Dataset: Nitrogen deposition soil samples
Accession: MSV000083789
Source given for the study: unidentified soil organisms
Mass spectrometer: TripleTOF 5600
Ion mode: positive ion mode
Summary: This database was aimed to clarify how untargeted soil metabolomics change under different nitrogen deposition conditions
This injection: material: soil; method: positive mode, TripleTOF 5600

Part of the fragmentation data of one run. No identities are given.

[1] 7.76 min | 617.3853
```
435.3237(999)
147.0433(841)
389.3146(746)
319.2209(676)
409.3178(530)
407.3395(528)
165.0520(467)
175.1495(327)
107.0866(226)
227.1827(219)
187.1496(199)
159.1212(183)
185.1290(178)
339.2346(161)
325.2277(157)
320.2500(156)
151.1434(143)
149.1340(142)
```

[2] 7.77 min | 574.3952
```
557.2980(999)
119.0844(515)
133.0881(508)
165.0894(348)
421.2037(347)
149.1004(248)
538.4755(236)
91.0534(226)
73.0320(217)
538.4247(157)
529.3553(156)
217.1945(150)
159.1199(128)
135.0767(118)
291.2252(116)
279.2225(113)
100.1130(102)
391.2982(67)
```

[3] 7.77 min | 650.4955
```
325.2960(999)
324.2943(873)
451.3081(588)
597.4243(338)
121.1057(229)
354.2093(130)
114.1276(74)
```

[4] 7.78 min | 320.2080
```
121.0123(999)
285.1683(667)
203.0896(379)
118.9968(135)
75.0295(79)
```

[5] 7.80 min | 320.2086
```
285.1671(999)
121.0142(761)
203.0906(648)
118.9987(112)
79.0590(61)
75.0231(45)
```

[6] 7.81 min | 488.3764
```
425.3320(999)
407.3294(719)
299.2533(444)
453.3343(425)
425.3524(294)
187.1476(273)
423.3272(264)
233.1926(261)
165.0892(256)
219.1767(253)
227.1818(215)
329.2483(207)
247.1613(202)
81.0743(192)
471.3185(186)
261.1942(184)
131.0844(163)
116.9736(154)
```

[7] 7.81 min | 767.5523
```
767.5438(999)
668.4383(569)
210.1472(464)
228.1616(226)
196.1340(209)
328.2111(161)
314.1914(158)
541.3531(157)
214.1423(88)
200.1641(85)
324.2861(40)
100.1130(37)
555.3558(35)
279.2272(25)
```

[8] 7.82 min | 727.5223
```
727.5183(999)
668.4349(237)
210.1494(194)
668.4620(102)
228.1580(67)
196.1366(54)
214.1448(36)
455.3163(30)
441.2947(28)
555.3619(26)
541.3635(26)
314.1958(24)
200.1660(23)
100.1109(17)
541.3857(17)
669.4476(16)
381.2890(12)
541.3444(11)
```

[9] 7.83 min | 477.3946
```
423.3740(999)
143.1060(579)
441.3811(543)
459.3872(414)
441.3600(341)
405.3512(326)
191.1802(299)
207.1801(280)
233.1924(231)
125.0945(218)
477.3907(142)
107.0851(134)
203.1725(123)
109.0984(90)
189.1657(89)
105.0686(89)
339.2671(80)
201.1703(61)
```

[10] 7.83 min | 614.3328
```
337.2729(999)
133.0821(238)
319.2099(184)
95.0876(181)
337.2927(151)
321.2699(148)
309.1721(109)
```

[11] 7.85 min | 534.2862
```
119.0853(999)
517.2376(608)
493.3229(321)
517.2665(214)
105.0681(192)
517.2542(132)
493.3467(129)
173.0804(114)
307.1176(102)
383.1735(85)
119.0486(63)
111.0467(61)
263.1188(47)
240.2185(45)
91.0547(42)
```

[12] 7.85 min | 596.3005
```
119.0833(999)
517.2558(898)
80.0504(664)
319.2344(454)
517.2776(361)
397.1631(253)
596.3003(233)
119.0499(104)
133.0639(73)
243.1686(50)
163.0778(41)
```

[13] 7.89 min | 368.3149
```
60.0841(999)
368.3152(749)
161.1278(310)
358.3867(277)
327.1459(265)
106.0731(201)
70.0673(163)
91.0539(140)
160.1199(123)
119.0848(106)
79.0577(43)
```

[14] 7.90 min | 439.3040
```
439.3091(999)
422.3536(123)
81.0730(72)
105.0675(41)
69.0687(33)
109.1051(21)
80.0518(18)
67.0558(16)
```

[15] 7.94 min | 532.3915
```
402.2762(999)
455.3398(899)
261.1918(738)
515.3613(696)
261.1640(681)
191.1790(580)
374.2408(519)
120.0798(504)
479.3249(503)
201.1712(489)
289.1836(423)
437.3334(401)
86.0982(391)
114.1304(368)
437.3629(320)
233.1550(292)
515.3409(261)
479.3691(252)
```

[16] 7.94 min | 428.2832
```
364.2855(999)
166.0550(524)
74.0250(132)
75.0261(129)
228.2302(82)
149.0255(77)
123.1161(60)
81.0731(57)
318.2709(49)
318.2917(49)
56.0513(41)
```

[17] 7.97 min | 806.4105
```
483.1814(999)
585.2495(713)
321.1125(509)
289.0828(439)
687.3298(406)
525.2447(285)
423.1690(245)
451.1466(198)
423.2021(192)
333.1115(133)
307.0946(118)
419.1307(106)
602.2360(102)
391.1590(92)
468.1446(90)
687.3023(54)
303.1029(54)
295.1055(53)
```

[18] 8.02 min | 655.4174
```
259.1699(999)
313.2761(513)
655.4138(341)
326.3058(321)
308.2933(297)
291.2688(198)
330.1726(149)
239.2360(121)
331.2904(98)
620.3203(87)
277.2230(78)
145.0631(75)
309.2481(69)
309.2781(69)
132.1001(63)
212.1967(62)
620.2761(58)
273.2556(58)
```

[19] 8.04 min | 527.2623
```
393.1636(999)
259.0735(811)
300.2305(594)
179.0744(566)
291.1058(413)
199.0723(284)
323.1278(217)
229.2391(183)
220.0722(179)
425.1986(166)
333.2222(147)
291.0955(138)
311.1272(71)
137.0520(47)
```

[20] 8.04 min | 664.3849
```
647.3433(999)
335.1260(674)
105.0718(176)
351.2804(138)
535.2205(114)
121.0644(108)
194.1086(103)
295.1137(84)
277.2009(82)
259.1663(79)
111.0448(78)
629.3857(62)
137.1289(57)
517.2114(56)
```

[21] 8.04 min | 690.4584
```
259.1676(999)
690.4628(797)
655.4260(274)
543.2946(263)
672.5266(185)
599.3533(175)
348.2822(133)
637.4854(120)
427.3508(98)
655.5007(91)
617.3849(89)
673.3894(62)
284.3329(60)
133.1001(55)
133.0658(55)
437.2355(50)
413.2551(48)
303.2219(41)
```

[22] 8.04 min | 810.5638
```
427.2094(999)
395.1854(416)
425.1981(391)
792.4606(331)
691.3485(327)
137.0591(314)
323.1239(306)
394.1831(299)
426.2055(297)
325.1407(295)
324.1293(283)
180.0732(246)
179.0710(245)
399.1700(235)
757.5438(216)
292.1040(212)
529.2510(211)
291.1017(190)
```

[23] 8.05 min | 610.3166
```
355.0652(999)
119.0858(789)
531.2789(756)
267.0007(500)
80.0509(466)
221.0842(304)
314.2607(302)
281.0515(265)
265.0239(222)
531.2991(208)
133.0623(183)
279.2367(152)
400.9862(136)
397.2101(136)
383.2376(133)
73.0497(116)
281.0653(114)
223.0789(102)
```

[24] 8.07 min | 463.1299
```
281.0508(999)
207.0312(501)
223.0616(387)
355.0681(166)
265.0192(104)
266.9979(103)
73.0468(79)
297.0808(76)
149.0413(74)
250.9699(53)
248.9840(49)
371.1023(47)
```

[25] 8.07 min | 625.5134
```
348.2834(999)
348.2959(490)
172.1288(197)
109.1003(157)
135.1170(145)
131.0872(143)
293.2280(128)
150.1328(122)
294.2314(86)
67.0527(72)
95.0852(49)
```

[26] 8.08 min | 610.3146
```
119.0851(999)
80.0507(658)
355.0615(560)
531.2633(533)
531.2843(322)
411.1758(297)
133.0628(252)
263.1299(237)
221.0842(236)
281.0478(235)
397.2074(146)
307.1123(118)
333.2448(111)
266.9967(100)
400.9811(98)
357.1735(92)
493.4038(81)
355.0820(80)
```

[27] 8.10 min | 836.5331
```
379.3267(999)
639.4482(725)
621.4316(504)
783.5366(425)
523.3507(424)
171.1036(397)
639.4252(362)
621.4619(357)
639.4770(341)
333.3181(277)
243.1225(276)
225.1143(253)
315.3033(239)
333.3000(154)
397.3390(151)
489.3356(149)
449.2853(143)
425.3332(139)
```

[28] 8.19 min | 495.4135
```
242.2456(999)
198.1485(974)
170.1161(631)
308.2961(609)
254.2502(470)
216.1551(458)
280.2592(436)
135.1177(202)
163.0754(177)
156.1416(173)
125.0930(155)
180.1379(140)
161.1359(132)
109.0992(109)
107.0870(108)
81.0738(78)
291.2670(59)
273.2490(57)
```

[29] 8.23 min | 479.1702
```
231.0843(999)
461.1555(839)
165.0744(753)
259.0848(515)
205.0718(407)
215.0971(313)
393.1370(282)
285.0912(240)
276.2165(236)
461.1804(229)
155.0528(221)
240.2348(220)
139.0585(210)
377.2167(207)
107.0472(184)
461.2638(153)
443.4030(150)
91.0548(136)
```

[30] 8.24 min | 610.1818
```
355.0709(999)
610.1832(870)
592.2689(495)
266.9992(440)
532.2432(428)
281.0520(311)
400.9786(287)
311.1749(274)
221.0870(249)
560.2443(226)
73.0483(143)
486.2408(119)
575.4279(115)
551.2519(112)
550.2443(112)
531.3853(110)
415.0409(110)
147.0646(109)
```
